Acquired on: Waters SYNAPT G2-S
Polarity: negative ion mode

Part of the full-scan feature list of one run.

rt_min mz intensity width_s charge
1.10 408.994 3.0e3 15 -
1.18 222.989 5.8e4 13 1
1.18 189.039 1.6e4 13 -
1.18 218.995 1.6e4 17 1
1.18 204.979 1.6e4 17 -
1.18 383.113 8.9e3 17 -
1.18 302.047 8.3e3 17 -
1.18 240.049 7.3e3 13 -
1.18 285.058 6.4e3 13 -
1.18 342.039 6.2e3 13 -
1.18 440.005 2.7e3 28 -
1.18 342.937 2.5e3 17 -
1.24 260.021 1.1e5 12 1
1.24 282.002 2.9e4 12 -
1.24 215.102 1.3e4 17 -
1.24 117.019 6.2e3 12 -
1.24 365.129 6.0e3 20 1
1.24 180.065 4.6e3 17 -
1.24 379.966 4.3e3 20 -
1.24 176.979 4.1e3 13 -
1.24 190.964 3.9e3 17 -
1.24 301.052 3.8e3 21 -
1.24 418.102 3.4e3 12 -
1.32 192.980 1.9e4 17 -
1.32 197.066 1.4e4 17 -
1.32 225.061 1.1e4 17 -
1.32 263.020 8.6e3 17 1
1.32 147.029 7.5e3 17 -
1.32 245.111 3.5e3 20 -
1.32 267.093 2.9e3 20 -
1.38 188.985 9.3e3 17 -
1.38 343.062 6.2e3 28 1
1.38 205.034 4.4e3 17 -
1.38 365.044 3.1e3 25 -
1.46 324.068 4.2e4 15 1
1.46 188.001 2.5e4 15 1
1.46 232.027 1.0e4 15 1
1.46 161.045 5.9e3 15 -
1.46 167.034 5.6e3 15 -
1.46 328.041 5.3e3 15 1
1.52 197.044 2.1e4 16 -
1.52 137.024 7.7e3 15 -
1.52 142.051 7.5e3 12 -
1.52 381.008 7.0e3 28 -
1.52 402.989 2.9e3 12 -
1.58 182.045 2.9e4 20 -
1.58 180.052 1.9e4 15 -
1.58 215.102 1.8e4 32 -
1.58 138.056 1.7e4 15 -
1.58 144.066 7.5e3 20 -
1.58 230.047 6.8e3 15 -
1.58 341.044 3.3e3 12 -
1.66 383.114 1.1e5 17 -
1.66 319.063 2.2e4 12 1
1.66 405.095 7.4e3 25 -
1.66 258.005 7.0e3 49 -
1.66 219.076 6.2e3 17 -
1.66 382.095 5.5e3 33 -
1.66 164.071 4.3e3 20 -
1.66 125.024 4.3e3 25 -
1.66 451.099 3.9e3 12 -
1.66 503.063 3.2e3 12 -
1.66 385.118 3.1e3 17 -
1.66 234.989 2.6e3 37 -
1.71 181.036 1.1e5 13 -
1.71 310.111 1.1e4 17 -
1.71 315.068 7.4e3 17 -
1.71 138.031 6.4e3 25 -
1.71 289.053 5.4e3 29 -
1.71 141.018 3.0e3 21 -
1.79 161.986 6.9e4 17 -
1.79 165.041 6.4e4 20 -
1.79 273.999 5.1e4 20 -
1.79 264.051 1.9e4 17 -
1.79 197.044 9.8e3 17 -
1.79 253.080 8.2e3 25 -
1.79 340.063 7.5e3 25 -
1.79 263.020 6.2e3 17 -
1.79 147.066 4.8e3 20 -
1.79 291.014 4.5e3 34 -
1.79 299.031 3.3e3 21 -
1.79 241.974 2.6e3 17 -
1.85 338.083 2.3e4 12 -
1.85 245.112 1.6e4 29 -
1.85 220.974 1.0e4 17 -
1.85 329.083 9.7e3 34 -
1.85 128.035 7.1e3 34 -
1.85 301.053 6.2e3 17 -
1.85 393.133 4.8e3 21 -
1.85 173.081 3.9e3 24 -
1.85 419.149 3.0e3 58 -
1.85 164.034 2.7e3 20 -
1.93 195.051 2.3e5 21 -
1.93 303.068 1.8e5 12 -
1.93 227.995 1.8e5 20 1
1.93 262.984 7.1e4 20 -
1.93 278.067 4.0e4 16 -
1.93 357.077 2.8e4 16 1
1.93 377.139 2.1e4 21 1
1.93 279.095 1.8e4 16 -
1.93 148.040 1.8e4 16 -
1.93 393.097 1.6e4 12 -
1.93 307.099 1.4e4 17 -
1.93 249.005 9.8e3 21 -
1.93 232.974 8.3e3 20 -
1.93 137.024 8.0e3 34 -
1.93 183.029 7.9e3 16 -
1.93 127.040 6.7e3 24 -
1.93 145.061 4.2e3 21 -
1.93 131.035 3.7e3 20 -
1.93 153.018 3.3e3 45 -
1.93 354.078 3.0e3 16 -
1.93 333.074 2.8e3 12 -
1.99 324.068 3.1e5 12 -
1.99 218.995 2.6e5 12 1
1.99 246.989 1.8e5 17 1
1.99 343.062 4.1e4 21 -
1.99 167.034 3.1e4 21 -
1.99 175.024 2.3e4 62 1
1.99 113.024 1.9e4 33 1
1.99 193.034 1.3e4 17 -
1.99 139.039 1.3e4 12 -
1.99 415.117 1.2e4 21 -
1.99 162.055 1.2e4 17 -
1.99 124.016 1.1e4 21 -
1.99 123.045 8.5e3 17 -
1.99 389.103 7.6e3 21 -
1.99 283.126 7.4e3 12 -
1.99 152.011 6.9e3 21 -
1.99 401.102 6.5e3 17 -
1.99 379.154 6.1e3 53 -
1.99 545.049 4.7e3 12 -
1.99 147.032 4.3e3 12 -
1.99 277.035 3.2e3 21 -
1.99 246.005 3.1e3 24 -
1.99 415.080 2.9e3 12 -
1.99 391.117 2.5e3 29 -
2.05 204.979 7.8e5 16 -
2.05 375.124 4.7e5 16 1
2.05 361.145 2.4e5 21 1
2.05 194.044 1.4e5 12 -
2.05 125.024 8.9e4 12 -
2.05 230.995 5.4e4 12 -
2.05 150.055 5.2e4 21 -
2.05 258.989 2.7e4 21 -
2.05 363.159 2.5e4 29 -
2.05 284.122 2.4e4 12 -
2.05 399.086 1.8e4 16 -
2.05 230.010 1.5e4 29 -
2.05 267.095 1.1e4 16 -
2.05 151.039 1.1e4 26 -
2.05 417.169 9.5e3 24 1
2.05 123.008 8.5e3 34 -
2.05 227.102 8.2e3 17 -
2.05 292.082 6.8e3 21 -
2.05 162.022 5.5e3 29 -
2.05 229.117 5.0e3 34 -
2.05 327.067 4.7e3 16 -
2.05 385.107 4.5e3 16 -
2.05 288.051 4.1e3 26 -
2.05 429.096 3.0e3 16 -
2.05 385.071 2.6e3 16 -
2.05 395.023 2.4e3 12 -
2.14 188.985 1.6e6 21 -
2.14 109.029 2.1e5 21 -
2.14 303.014 1.6e5 17 -
2.14 403.191 6.8e4 13 -
2.14 305.030 6.6e4 17 -
2.14 121.029 4.8e4 24 -
2.14 144.045 2.3e4 26 1
2.14 211.059 1.6e4 21 -
2.14 285.142 1.5e4 12 -
2.14 181.049 1.3e4 17 -
2.14 401.139 7.5e3 21 -
2.14 373.072 5.6e3 12 -
2.14 423.144 5.4e3 26 -
2.14 108.021 4.0e3 29 -
2.14 225.075 4.0e3 13 -
2.14 387.123 3.7e3 21 -
2.14 285.057 3.2e3 24 -
2.14 447.179 3.1e3 50 -
2.20 261.005 1.5e5 21 -
2.20 193.049 1.0e5 21 -
2.20 359.129 3.2e4 12 1
2.20 289.035 1.5e4 26 -
2.20 341.082 1.4e4 17 -
2.20 293.120 1.1e4 17 -
2.20 179.033 1.0e4 29 -
2.20 199.096 1.0e4 17 -
2.20 169.086 9.7e3 25 -
2.20 304.082 6.9e3 17 -
2.20 445.200 6.7e3 46 -
2.20 333.115 6.3e3 12 -
2.20 213.075 5.8e3 22 -
2.20 149.060 5.6e3 21 -
2.20 229.015 4.9e3 21 -
2.20 347.085 4.6e3 33 -
2.20 153.055 4.1e3 33 -
2.20 135.044 3.7e3 33 -
2.20 413.138 3.5e3 22 -
